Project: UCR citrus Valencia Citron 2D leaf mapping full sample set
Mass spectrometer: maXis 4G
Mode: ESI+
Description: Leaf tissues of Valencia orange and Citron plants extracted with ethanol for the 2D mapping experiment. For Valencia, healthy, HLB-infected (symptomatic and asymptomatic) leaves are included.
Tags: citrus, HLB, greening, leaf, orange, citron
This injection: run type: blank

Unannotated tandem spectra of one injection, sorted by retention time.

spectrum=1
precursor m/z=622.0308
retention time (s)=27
质荷比 | 相对强度
622.031 | 100.0
269.939 | 13.3
303.341 | 12.8
243.944 | 11.1
246.922 | 10.6
269.918 | 10.6
311.943 | 10.2
338.855 | 10.2
515.886 | 9.3
556.163 | 9.3
289.950 | 7.5
362.842 | 7.5
455.996 | 7.5
559.026 | 7.5
229.915 | 6.6
413.978 | 6.6
467.966 | 6.6
218.985 | 6.2
412.991 | 5.8
558.031 | 5.3

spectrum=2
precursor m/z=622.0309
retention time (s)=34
质荷比 | 相对强度
622.025 | 100.0
387.954 | 14.9
148.967 | 13.0
184.960 | 10.7
519.124 | 10.3
291.942 | 9.5
540.004 | 9.5
271.852 | 8.8
619.978 | 8.4
225.929 | 7.6
383.917 | 7.6
420.889 | 7.3
331.963 | 6.9
538.772 | 6.5
337.101 | 6.1
494.013 | 6.1
532.913 | 6.1
288.906 | 5.3
475.998 | 4.6

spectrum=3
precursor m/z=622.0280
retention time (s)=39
质荷比 | 相对强度
622.025 | 100.0
194.989 | 12.2
542.359 | 10.7
470.865 | 7.0
503.432 | 7.0
339.361 | 6.5
594.154 | 6.5
413.973 | 6.2
196.935 | 6.0
537.343 | 5.7
558.892 | 5.7
493.380 | 5.5
502.834 | 5.5
535.845 | 5.5
257.135 | 5.2
505.289 | 5.2
116.031 | 5.0
353.966 | 5.0
495.873 | 5.0
290.998 | 4.7
436.336 | 4.7
400.327 | 4.5

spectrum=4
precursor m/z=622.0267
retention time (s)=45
质荷比 | 相对强度
622.027 | 100.0
245.934 | 15.4
451.887 | 9.1
402.786 | 8.7
363.379 | 8.4
182.967 | 7.7
481.796 | 7.7
505.895 | 7.7
545.615 | 7.7
494.001 | 7.4
212.910 | 6.0
146.971 | 5.7
325.101 | 5.7
540.026 | 5.7
209.905 | 5.4
455.998 | 4.7
209.223 | 3.7
558.016 | 3.7

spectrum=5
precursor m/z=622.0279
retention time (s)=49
质荷比 | 相对强度
622.025 | 100.0
475.998 | 16.6
243.935 | 12.4
421.927 | 12.4
230.964 | 10.0
516.230 | 10.0
542.873 | 9.7
358.845 | 9.0
540.014 | 8.6
331.959 | 8.3
513.812 | 8.3
455.986 | 7.9
245.938 | 7.2
477.973 | 7.2
543.441 | 6.5
214.995 | 5.2
367.908 | 4.1

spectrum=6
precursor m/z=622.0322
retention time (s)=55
质荷比 | 相对强度
622.031 | 100.0
379.324 | 13.7
558.016 | 11.9
367.882 | 10.1
392.942 | 10.1
429.832 | 9.4
344.941 | 9.0
196.969 | 7.2
228.906 | 7.2
311.946 | 7.2
315.220 | 7.2
476.005 | 7.2
362.922 | 6.8
275.865 | 6.5
540.853 | 6.5
477.988 | 6.1
540.021 | 6.1
492.239 | 5.8
570.677 | 5.4
369.971 | 4.7
553.831 | 4.7
523.856 | 4.3

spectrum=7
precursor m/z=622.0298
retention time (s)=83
质荷比 | 相对强度
622.033 | 100.0
539.991 | 14.3
540.622 | 14.3
554.861 | 13.9
415.845 | 12.5
558.982 | 11.7
246.922 | 11.4
516.396 | 11.4
522.146 | 11.4
548.852 | 11.4
245.939 | 10.6
575.887 | 10.6
396.433 | 10.3
540.020 | 10.3
549.003 | 10.3
498.823 | 9.5
572.005 | 9.5
581.273 | 9.5
590.396 | 9.5
559.870 | 9.2
604.862 | 9.2
243.945 | 8.8

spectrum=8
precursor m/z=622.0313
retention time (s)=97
质荷比 | 相对强度
622.032 | 100.0
333.944 | 14.2
395.958 | 9.0
491.903 | 8.1
526.481 | 8.1
327.955 | 7.8
428.373 | 7.8
543.362 | 7.2
245.939 | 7.0
455.216 | 6.7
246.920 | 6.4
540.018 | 6.4
542.849 | 6.4
224.970 | 5.8
258.939 | 5.8
484.374 | 5.8
505.896 | 5.8
337.104 | 5.5
417.084 | 5.2
550.813 | 5.2
227.924 | 4.9
274.937 | 4.6

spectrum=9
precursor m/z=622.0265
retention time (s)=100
质荷比 | 相对强度
622.030 | 100.0
245.939 | 11.4
280.929 | 11.1
393.968 | 10.6
435.022 | 8.5
247.943 | 8.2
458.001 | 7.9
268.978 | 7.6
563.442 | 7.3
472.925 | 7.0
406.224 | 6.7
149.949 | 6.5
525.611 | 6.5
284.798 | 6.2
513.821 | 6.2
541.004 | 6.2
252.926 | 5.9
375.102 | 5.9
434.967 | 5.9
115.986 | 5.3
441.742 | 5.0
309.944 | 4.7

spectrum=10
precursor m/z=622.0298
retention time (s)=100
质荷比 | 相对强度
622.027 | 100.0
350.988 | 12.9
539.999 | 6.9
250.913 | 6.6
403.052 | 6.6
551.264 | 6.6
578.962 | 6.6
477.988 | 6.3
229.950 | 6.0
415.964 | 5.8
475.985 | 5.8
215.005 | 5.5
311.941 | 5.5
528.940 | 5.5
558.015 | 5.5
603.997 | 5.2
404.848 | 4.9
441.102 | 4.9
484.973 | 4.7
526.079 | 4.7
565.061 | 4.7
610.160 | 4.7

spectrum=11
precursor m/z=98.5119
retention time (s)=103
质荷比 | 相对强度
96.008 | 100.0
87.004 | 81.2
96.998 | 9.4

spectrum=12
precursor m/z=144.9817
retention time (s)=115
质荷比 | 相对强度
121.963 | 100.0
144.980 | 54.7
86.032 | 9.4
123.969 | 9.4
131.956 | 9.2
115.999 | 7.6
104.011 | 7.3

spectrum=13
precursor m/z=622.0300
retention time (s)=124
质荷比 | 相对强度
622.028 | 100.0
500.914 | 12.2
581.717 | 9.5
413.981 | 7.8
506.112 | 7.8
517.107 | 7.6
457.936 | 7.3
285.936 | 6.8
544.400 | 6.8
125.032 | 6.5
386.046 | 6.5
589.739 | 6.5
418.334 | 6.2
520.007 | 6.2
395.481 | 5.9
539.999 | 5.9
559.866 | 5.9
563.968 | 5.9
543.505 | 5.7
247.932 | 5.4
308.916 | 5.4
395.959 | 5.4

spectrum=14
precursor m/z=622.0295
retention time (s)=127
质荷比 | 相对强度
622.031 | 100.0
537.458 | 13.8
443.006 | 11.2
457.977 | 10.8
487.766 | 9.9
133.954 | 9.1
388.300 | 8.6
498.004 | 7.3
602.039 | 7.3
558.026 | 5.6
450.704 | 5.2

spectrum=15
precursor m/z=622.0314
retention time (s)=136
质荷比 | 相对强度
622.029 | 100.0
447.917 | 13.7
426.915 | 13.3
243.942 | 12.0
455.987 | 11.6
448.502 | 10.4
290.925 | 10.0
398.837 | 9.1
512.888 | 9.1
322.817 | 8.3
478.017 | 8.3
520.486 | 8.3
331.955 | 7.9
364.754 | 7.9
420.958 | 7.9
212.921 | 7.5
244.922 | 7.5
253.940 | 7.5
278.877 | 7.5
619.131 | 7.5
297.854 | 7.1
353.041 | 6.6

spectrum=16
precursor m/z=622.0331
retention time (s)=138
质荷比 | 相对强度
622.029 | 100.0
478.046 | 14.1
155.949 | 11.9
322.957 | 11.9
477.979 | 11.9
461.982 | 10.4
559.149 | 10.4
160.988 | 10.0
248.919 | 9.6
289.959 | 9.6
349.894 | 9.6
188.959 | 8.9
339.912 | 8.9
351.967 | 8.9
194.903 | 8.5
252.929 | 8.5
540.028 | 8.5
212.990 | 8.1
475.996 | 7.8
535.544 | 7.8
246.920 | 7.4
418.845 | 7.0

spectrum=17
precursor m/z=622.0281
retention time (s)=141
质荷比 | 相对强度
622.031 | 100.0
123.018 | 11.5
506.017 | 10.9
464.523 | 10.2
538.022 | 10.2
272.943 | 9.6
267.934 | 8.3
476.012 | 8.3
525.920 | 8.3
247.935 | 8.0
369.831 | 7.7
559.011 | 7.7
582.561 | 7.7
393.977 | 7.3
245.936 | 7.0
332.923 | 7.0
545.508 | 7.0
540.000 | 6.7
290.930 | 6.4
392.010 | 6.4
478.360 | 6.4
292.897 | 5.7

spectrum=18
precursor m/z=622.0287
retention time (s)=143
质荷比 | 相对强度
622.030 | 100.0
540.007 | 22.8
349.927 | 12.6
311.004 | 11.2
356.787 | 11.2
565.783 | 11.2
222.970 | 10.7
351.957 | 10.2
489.879 | 9.2
411.977 | 8.3
413.991 | 8.3
491.835 | 8.3
612.973 | 8.3
344.882 | 7.8
365.981 | 7.8
329.955 | 7.3
393.982 | 7.3
555.749 | 5.3

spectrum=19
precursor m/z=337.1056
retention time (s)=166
质荷比 | 相对强度
337.106 | 100.0
214.035 | 17.7
195.984 | 14.6
259.122 | 12.8
117.990 | 11.1
180.139 | 11.1
309.882 | 10.2
330.941 | 9.7
140.976 | 8.9
195.013 | 8.9
281.853 | 8.9
303.849 | 8.9
296.013 | 8.4
277.935 | 8.0
207.955 | 5.8

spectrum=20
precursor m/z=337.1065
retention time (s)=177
质荷比 | 相对强度
337.107 | 100.0
154.940 | 13.1
237.138 | 11.5
175.036 | 11.1
190.016 | 9.5
238.929 | 9.5
301.062 | 9.1
314.957 | 9.1
167.029 | 8.7
332.209 | 8.7
198.912 | 7.9
271.977 | 7.9
334.166 | 7.9
232.037 | 7.5
271.021 | 7.1
335.160 | 7.1
335.216 | 6.7
236.039 | 5.6
259.858 | 4.8
328.841 | 4.8

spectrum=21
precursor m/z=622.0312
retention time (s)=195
质荷比 | 相对强度
622.034 | 100.0
492.383 | 15.6
479.531 | 13.9
363.375 | 13.0
315.969 | 11.7
132.985 | 11.3
389.924 | 11.3
525.792 | 11.3
229.914 | 10.9
247.937 | 10.9
455.981 | 10.9
476.013 | 10.4
477.983 | 10.0
289.940 | 9.6
324.948 | 8.3
269.940 | 7.8
274.931 | 7.8
288.928 | 7.8
392.859 | 7.8
414.972 | 7.8
325.001 | 7.4
578.961 | 7.4

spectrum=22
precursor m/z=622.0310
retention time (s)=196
质荷比 | 相对强度
622.034 | 100.0
368.376 | 13.9
602.741 | 12.5
338.112 | 11.7
229.921 | 11.3
369.930 | 11.3
457.550 | 11.3
568.324 | 11.3
296.123 | 10.8
423.377 | 10.8
331.953 | 10.0
353.951 | 10.0
504.108 | 10.0
397.860 | 9.5
542.783 | 9.5
543.846 | 9.5
182.962 | 9.1
540.008 | 9.1
494.208 | 8.7
290.984 | 8.2
421.966 | 8.2
243.941 | 7.8

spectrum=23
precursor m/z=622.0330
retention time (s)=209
质荷比 | 相对强度
622.029 | 100.0
274.932 | 15.1
438.272 | 6.7
493.107 | 6.7
163.026 | 6.5
252.932 | 6.5
282.960 | 6.2
376.977 | 6.2
503.613 | 6.2
385.964 | 5.7
492.927 | 5.7
505.859 | 5.7
576.031 | 5.7
499.810 | 5.5
254.917 | 5.2
429.083 | 5.2
311.938 | 5.0
355.875 | 5.0
542.855 | 5.0
393.816 | 4.5
540.028 | 4.5
248.906 | 4.2

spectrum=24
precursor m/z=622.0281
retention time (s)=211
质荷比 | 相对强度
622.027 | 100.0
540.017 | 13.6
526.513 | 13.2
399.925 | 12.8
491.050 | 11.3
205.018 | 10.2
210.922 | 10.2
478.981 | 8.7
615.643 | 8.7
311.944 | 8.3
391.972 | 8.3
397.467 | 8.3
229.927 | 7.9
343.080 | 7.9
349.956 | 7.6
450.479 | 7.6
248.917 | 7.2
287.927 | 6.8
322.873 | 6.8
373.966 | 6.4
574.103 | 6.4
494.843 | 6.0

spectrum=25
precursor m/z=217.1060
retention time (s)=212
质荷比 | 相对强度
217.105 | 100.0
189.086 | 18.4
135.046 | 17.4
137.128 | 16.4
193.974 | 16.4
167.069 | 15.9
204.985 | 15.9
146.071 | 15.4
99.081 | 13.9
132.955 | 13.4
136.971 | 13.4
191.098 | 12.4
195.049 | 11.9
192.984 | 11.4
200.095 | 11.4
139.108 | 10.9
194.989 | 10.9
169.948 | 9.9
116.985 | 9.0
165.004 | 9.0
209.961 | 8.0
176.881 | 7.0

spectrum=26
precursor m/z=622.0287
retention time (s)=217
质荷比 | 相对强度
622.024 | 100.0
227.928 | 14.5
246.923 | 10.8
308.949 | 8.5
440.730 | 7.6
455.021 | 7.6
552.901 | 7.6
185.928 | 7.4
373.966 | 7.4
274.931 | 7.1
467.083 | 7.1
549.426 | 7.1
458.094 | 6.8
575.063 | 6.8
493.998 | 6.5
317.911 | 6.2
413.961 | 6.2
540.027 | 6.2
389.203 | 5.9
473.960 | 5.7
270.915 | 5.1
393.962 | 5.1

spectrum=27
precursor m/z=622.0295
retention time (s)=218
质荷比 | 相对强度
622.026 | 100.0
470.375 | 11.6
547.452 | 10.6
199.978 | 9.5
329.875 | 9.2
495.805 | 9.2
353.962 | 8.8
418.946 | 8.8
564.404 | 8.8
347.959 | 8.5
439.323 | 8.5
185.963 | 8.1
244.926 | 8.1
605.112 | 8.1
503.972 | 7.7
537.952 | 7.7
540.006 | 7.7
246.919 | 7.4
344.826 | 7.4
533.070 | 7.4
462.361 | 7.0
494.943 | 7.0

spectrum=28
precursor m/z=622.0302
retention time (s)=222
质荷比 | 相对强度
622.032 | 100.0
547.418 | 10.4
433.477 | 9.6
513.059 | 9.3
413.977 | 8.4
201.032 | 7.5
257.992 | 7.5
540.004 | 7.5
351.954 | 7.2
422.072 | 7.2
543.036 | 7.2
272.937 | 7.0
210.971 | 6.7
464.953 | 6.7
541.554 | 6.7
211.932 | 6.1
535.394 | 6.1
246.918 | 5.8
387.933 | 5.8
352.993 | 5.5
523.078 | 5.5
174.001 | 5.2

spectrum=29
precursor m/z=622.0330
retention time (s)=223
质荷比 | 相对强度
622.028 | 100.0
558.023 | 14.4
216.915 | 13.4
420.987 | 13.4
288.869 | 11.6
455.982 | 11.1
206.982 | 10.7
456.010 | 10.7
538.904 | 10.7
270.923 | 10.2
267.934 | 9.7
286.941 | 9.7
600.935 | 9.3
287.961 | 8.3
540.050 | 7.9

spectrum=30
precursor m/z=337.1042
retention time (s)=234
质荷比 | 相对强度
337.104 | 100.0
301.994 | 12.5
307.120 | 11.7
309.086 | 11.7
275.080 | 11.3
311.151 | 10.5
255.056 | 10.1
282.906 | 10.1
326.892 | 9.3
248.920 | 8.9
261.916 | 8.5
250.980 | 8.1
314.010 | 7.3
277.053 | 6.5
294.935 | 6.0
155.983 | 5.6
160.993 | 5.6
232.909 | 5.6
241.032 | 5.2
277.133 | 5.2

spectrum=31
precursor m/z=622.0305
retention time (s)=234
质荷比 | 相对强度
622.025 | 100.0
540.009 | 21.6
478.941 | 19.6
540.118 | 16.7
540.990 | 15.7
225.936 | 14.2
577.019 | 14.2
327.962 | 12.7
305.211 | 12.3
383.017 | 11.8
267.956 | 11.3
204.957 | 10.3
248.980 | 10.3
267.935 | 10.3
274.932 | 10.3
347.773 | 10.3
357.109 | 10.3
391.965 | 10.3
188.997 | 9.8
393.970 | 9.3
446.815 | 9.3
475.049 | 9.3

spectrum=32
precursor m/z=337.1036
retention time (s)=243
质荷比 | 相对强度
337.108 | 100.0
335.144 | 16.8
311.962 | 9.6
281.072 | 8.5
244.008 | 8.0
265.120 | 8.0
304.960 | 8.0
329.164 | 8.0
158.970 | 7.4
216.015 | 7.4
242.013 | 7.4
272.855 | 7.4
285.073 | 7.1
309.102 | 6.9
87.045 | 6.6
216.124 | 6.6
218.917 | 6.6
334.882 | 6.6
169.086 | 6.3
243.008 | 6.3
252.066 | 6.3
270.302 | 6.3

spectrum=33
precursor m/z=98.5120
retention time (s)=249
质荷比 | 相对强度
98.512 | 100.0
87.004 | 80.4
96.009 | 35.1
96.513 | 12.9
81.937 | 7.4

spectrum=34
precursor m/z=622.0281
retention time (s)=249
质荷比 | 相对强度
622.032 | 100.0
545.026 | 12.2
476.001 | 9.8
415.985 | 8.8
309.949 | 8.2
440.836 | 8.2
450.003 | 8.2
280.951 | 8.0
620.517 | 7.7
316.935 | 7.2
498.096 | 6.9
564.969 | 6.6
620.083 | 6.6
351.960 | 6.4
367.020 | 6.4
477.012 | 6.1
186.966 | 5.9
300.057 | 5.9
393.869 | 5.9
498.973 | 5.9
509.853 | 5.9
515.219 | 5.9

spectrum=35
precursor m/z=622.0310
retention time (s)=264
质荷比 | 相对强度
622.032 | 100.0
254.929 | 11.1
330.877 | 10.8
426.721 | 9.8
246.914 | 8.5
241.939 | 8.2
218.942 | 7.9
231.972 | 7.9
424.254 | 7.2
457.990 | 7.2
494.343 | 7.2
332.958 | 6.9
514.449 | 6.9
620.155 | 6.9
301.957 | 6.6
524.752 | 6.6
243.939 | 5.9
341.150 | 5.9
539.994 | 5.9
162.990 | 5.6
453.916 | 5.6
498.864 | 5.6

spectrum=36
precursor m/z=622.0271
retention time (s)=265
质荷比 | 相对强度
622.026 | 100.0
206.972 | 13.1
311.061 | 13.1
536.882 | 13.1
245.930 | 12.2
619.131 | 10.7
133.098 | 9.8
304.188 | 9.8
309.976 | 9.8
488.860 | 9.8
188.996 | 9.3
411.833 | 9.3
539.990 | 8.9
182.969 | 8.4
290.930 | 8.4
337.115 | 8.4
490.984 | 8.4
518.992 | 7.9
232.925 | 7.5
329.946 | 7.5
540.021 | 7.5
314.940 | 7.0

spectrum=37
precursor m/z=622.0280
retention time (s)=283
质荷比 | 相对强度
622.026 | 100.0
540.015 | 26.9
212.969 | 18.9
349.972 | 18.9
305.951 | 16.0
309.952 | 14.6
189.015 | 13.7
250.907 | 13.7
208.963 | 13.2
494.330 | 12.7
325.924 | 12.3
274.935 | 11.8
476.000 | 11.3
183.033 | 10.9
247.939 | 10.9
235.995 | 10.4
289.899 | 10.4
422.500 | 10.4
619.942 | 10.4
416.901 | 9.9
419.424 | 9.9
599.993 | 9.9

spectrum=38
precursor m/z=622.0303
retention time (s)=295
质荷比 | 相对强度
622.028 | 100.0
540.001 | 24.3
480.916 | 17.5
426.518 | 15.1
415.917 | 14.6
562.965 | 14.1
316.900 | 13.1
273.821 | 12.6
289.926 | 12.1
299.044 | 12.1
352.961 | 11.7
475.993 | 11.7
274.950 | 11.2
332.922 | 11.2
347.983 | 11.2
360.973 | 11.2
558.008 | 10.7
227.921 | 9.7
145.028 | 9.2
360.904 | 8.7
311.944 | 7.8
530.257 | 7.3

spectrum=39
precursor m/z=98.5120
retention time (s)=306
质荷比 | 相对强度
96.008 | 100.0
87.003 | 30.8

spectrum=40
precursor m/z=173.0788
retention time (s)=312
质荷比 | 相对强度
173.078 | 100.0
167.015 | 19.2
150.974 | 18.8
130.096 | 14.3
128.053 | 13.4
150.936 | 11.2
143.974 | 10.7
162.052 | 10.3
149.991 | 9.8
133.915 | 8.5
131.926 | 8.0
149.946 | 8.0
143.997 | 5.8
132.002 | 5.4

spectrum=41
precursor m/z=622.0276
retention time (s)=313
质荷比 | 相对强度
622.027 | 100.0
559.950 | 11.8
540.204 | 11.5
204.949 | 10.5
393.981 | 10.2
414.440 | 10.2
134.997 | 9.8
505.970 | 9.2
301.067 | 8.9
336.952 | 8.9
366.229 | 8.2
233.973 | 7.9
515.963 | 7.9
533.541 | 7.5
555.115 | 7.5
539.221 | 7.2
615.644 | 7.2
288.935 | 6.9
308.108 | 6.9
332.914 | 6.9
532.728 | 6.9
541.027 | 6.9

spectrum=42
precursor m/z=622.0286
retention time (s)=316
质荷比 | 相对强度
622.032 | 100.0
459.547 | 21.5
596.904 | 17.3
583.832 | 16.8
539.994 | 16.4
404.745 | 15.0
547.944 | 14.0
500.035 | 13.1
245.069 | 12.6
508.588 | 12.6
545.067 | 12.6
313.111 | 12.2
610.489 | 12.2
512.472 | 11.2
204.971 | 10.7
392.076 | 10.7
444.819 | 10.7
371.132 | 10.3
244.934 | 9.8
403.791 | 9.8
460.424 | 9.8
502.374 | 9.8

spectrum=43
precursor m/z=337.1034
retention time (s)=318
质荷比 | 相对强度
337.104 | 100.0
157.014 | 12.7
151.031 | 12.3
217.079 | 12.3
221.065 | 12.3
228.985 | 12.3
305.813 | 12.3
329.178 | 11.9
330.095 | 11.9
294.929 | 10.6
317.280 | 10.6
205.045 | 10.2
177.031 | 9.7
249.099 | 9.3
259.008 | 9.3
285.956 | 9.3
181.013 | 8.5
230.997 | 8.5
172.950 | 8.1
203.993 | 8.1
286.887 | 8.1
289.004 | 8.1

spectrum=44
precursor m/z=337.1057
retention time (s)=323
质荷比 | 相对强度
337.106 | 100.0
268.963 | 11.5
311.262 | 11.5
265.122 | 10.7
199.919 | 10.3
325.062 | 10.3
309.983 | 9.9
207.056 | 9.5
289.159 | 8.7
312.906 | 8.3
233.001 | 7.5
206.029 | 6.7
266.989 | 6.7
209.069 | 6.3
267.940 | 6.3
278.094 | 6.3

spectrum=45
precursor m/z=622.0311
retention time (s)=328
质荷比 | 相对强度
622.027 | 100.0
539.996 | 21.9
299.058 | 16.2
448.907 | 14.3
477.986 | 13.6
455.991 | 13.2
421.423 | 12.5
431.998 | 10.6
451.010 | 10.2
577.128 | 10.2
305.968 | 9.8
349.330 | 9.4
457.855 | 9.4
603.000 | 9.4
208.970 | 9.1
478.995 | 9.1
566.044 | 9.1
600.874 | 9.1
604.664 | 9.1
187.929 | 8.7
243.925 | 8.3
544.641 | 8.3

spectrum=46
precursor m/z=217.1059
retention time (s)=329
质荷比 | 相对强度
217.104 | 100.0
187.006 | 23.2
190.067 | 19.6
194.994 | 17.9
167.024 | 16.1
205.017 | 14.7
184.002 | 12.5
105.035 | 11.6
123.069 | 11.6
149.005 | 11.6
153.977 | 11.6
84.960 | 10.7
151.938 | 10.3
195.962 | 10.3
181.994 | 9.8
156.995 | 9.4
160.923 | 8.9
175.975 | 8.5
160.053 | 8.0
176.069 | 8.0
176.090 | 8.0
203.060 | 7.6

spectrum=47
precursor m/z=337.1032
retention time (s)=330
质荷比 | 相对强度
337.107 | 100.0
208.953 | 13.6
303.116 | 13.2
308.083 | 11.8
281.898 | 11.5
254.848 | 11.2
309.712 | 10.8
180.027 | 10.5
325.160 | 9.8
173.993 | 9.4
322.026 | 9.4
174.966 | 9.1
249.046 | 8.7
203.010 | 8.4
250.909 | 8.4
302.010 | 8.4
285.934 | 8.0
332.694 | 8.0
80.948 | 7.7
276.122 | 7.7
245.064 | 7.3
240.909 | 7.0

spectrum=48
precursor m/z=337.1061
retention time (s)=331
质荷比 | 相对强度
337.103 | 100.0
308.907 | 27.4
161.979 | 14.3
253.075 | 13.9
291.130 | 13.9
305.297 | 13.1
265.957 | 12.7
325.193 | 12.7
131.980 | 11.9
291.914 | 11.9
266.986 | 11.1
287.005 | 11.1
312.974 | 11.1
314.030 | 11.1
174.975 | 10.3
263.164 | 9.9
289.943 | 9.9
163.032 | 9.5
253.958 | 9.5
178.018 | 9.1
207.008 | 9.1
321.133 | 9.1

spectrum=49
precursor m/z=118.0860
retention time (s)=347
质荷比 | 相对强度
118.088 | 100.0
76.933 | 11.9
107.022 | 9.6

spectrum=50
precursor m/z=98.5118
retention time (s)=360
质荷比 | 相对强度
96.009 | 100.0
87.006 | 25.5
98.512 | 20.8
88.954 | 10.0
87.230 | 8.7
84.500 | 7.8

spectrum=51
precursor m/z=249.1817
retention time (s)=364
质荷比 | 相对强度
249.182 | 100.0
241.947 | 16.6
217.991 | 15.8
169.030 | 11.7
208.936 | 11.7
165.007 | 11.3
233.117 | 11.3
152.942 | 10.9
113.063 | 10.6
229.059 | 10.2
243.972 | 10.2
152.051 | 9.8
187.012 | 9.8
149.022 | 9.4
188.993 | 9.4
205.990 | 9.4
103.050 | 9.1
236.945 | 9.1
151.975 | 8.7
190.001 | 8.7
209.975 | 8.7
136.931 | 8.3

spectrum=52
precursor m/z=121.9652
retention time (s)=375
质荷比 | 相对强度
121.967 | 100.0
110.009 | 14.6
88.018 | 12.1
109.029 | 11.7
80.929 | 7.5

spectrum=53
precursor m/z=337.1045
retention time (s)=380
质荷比 | 相对强度
337.104 | 100.0
277.923 | 18.4
242.047 | 15.7
335.064 | 15.2
162.007 | 14.8
186.875 | 14.4
335.225 | 14.4
176.151 | 13.5
305.024 | 13.0
231.976 | 12.1
296.855 | 11.7
318.129 | 11.7
271.980 | 11.2
315.158 | 10.8
228.858 | 10.3
295.135 | 10.3
300.258 | 10.3
312.869 | 10.3
123.075 | 9.9
259.083 | 9.0
323.190 | 9.0
333.159 | 8.5

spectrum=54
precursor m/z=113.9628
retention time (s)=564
质荷比 | 相对强度
92.001 | 100.0
113.964 | 87.0
91.000 | 77.4
101.006 | 56.5
100.060 | 28.7
108.958 | 25.2
99.005 | 24.4
112.016 | 23.5
101.937 | 18.3
106.935 | 18.3
90.949 | 12.2

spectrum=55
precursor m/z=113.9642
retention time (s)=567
质荷比 | 相对强度
91.001 | 100.0
113.962 | 28.3
92.000 | 24.5
100.006 | 19.6
104.008 | 18.6
90.949 | 16.1
108.955 | 9.3
103.012 | 7.1
107.939 | 6.8
110.138 | 5.0

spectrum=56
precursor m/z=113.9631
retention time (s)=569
质荷比 | 相对强度
91.001 | 100.0
113.964 | 56.9
103.007 | 39.6
92.000 | 24.3
98.007 | 22.2
100.005 | 22.2
101.006 | 21.5
90.948 | 20.1
102.873 | 16.0

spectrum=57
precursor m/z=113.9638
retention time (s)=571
质荷比 | 相对强度
91.000 | 100.0
103.010 | 89.1
113.962 | 89.1
92.002 | 73.9
100.005 | 62.0
92.998 | 34.8
98.009 | 31.5
101.997 | 31.5
89.939 | 21.7

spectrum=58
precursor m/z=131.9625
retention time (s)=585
质荷比 | 相对强度
121.966 | 100.0
131.961 | 18.6
123.964 | 11.4
99.002 | 6.0
113.966 | 5.5
117.958 | 5.0
80.931 | 4.0

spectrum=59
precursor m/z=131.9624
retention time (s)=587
质荷比 | 相对强度
121.965 | 100.0
98.005 | 10.2
107.953 | 8.9
122.971 | 5.5

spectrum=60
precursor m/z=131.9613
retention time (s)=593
质荷比 | 相对强度
121.966 | 100.0
107.023 | 9.9
89.002 | 8.1
123.974 | 7.0
131.959 | 6.8
107.961 | 5.5
91.962 | 4.4
100.942 | 4.2

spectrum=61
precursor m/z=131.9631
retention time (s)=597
质荷比 | 相对强度
121.965 | 100.0
98.981 | 13.8
107.093 | 9.9
124.061 | 9.4
103.944 | 8.9
106.983 | 5.9

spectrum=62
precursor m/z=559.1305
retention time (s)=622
质荷比 | 相对强度
559.129 | 100.0
373.082 | 5.9
371.101 | 4.6
557.274 | 3.8
123.039 | 3.7
335.975 | 3.3
511.218 | 3.1
372.104 | 3.0
326.108 | 2.8
383.880 | 2.7
224.064 | 2.6
329.988 | 2.6
392.841 | 2.6
543.451 | 2.6
367.135 | 2.5
218.973 | 2.4
225.069 | 2.4
168.038 | 2.3
208.024 | 2.3
287.009 | 2.3
374.117 | 2.3
404.097 | 2.3

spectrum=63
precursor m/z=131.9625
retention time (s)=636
质荷比 | 相对强度
121.966 | 100.0
123.967 | 10.7
131.964 | 8.3
86.005 | 6.5
106.020 | 5.5
97.013 | 4.9
109.938 | 4.9
104.946 | 4.3
107.952 | 4.1
122.971 | 4.1
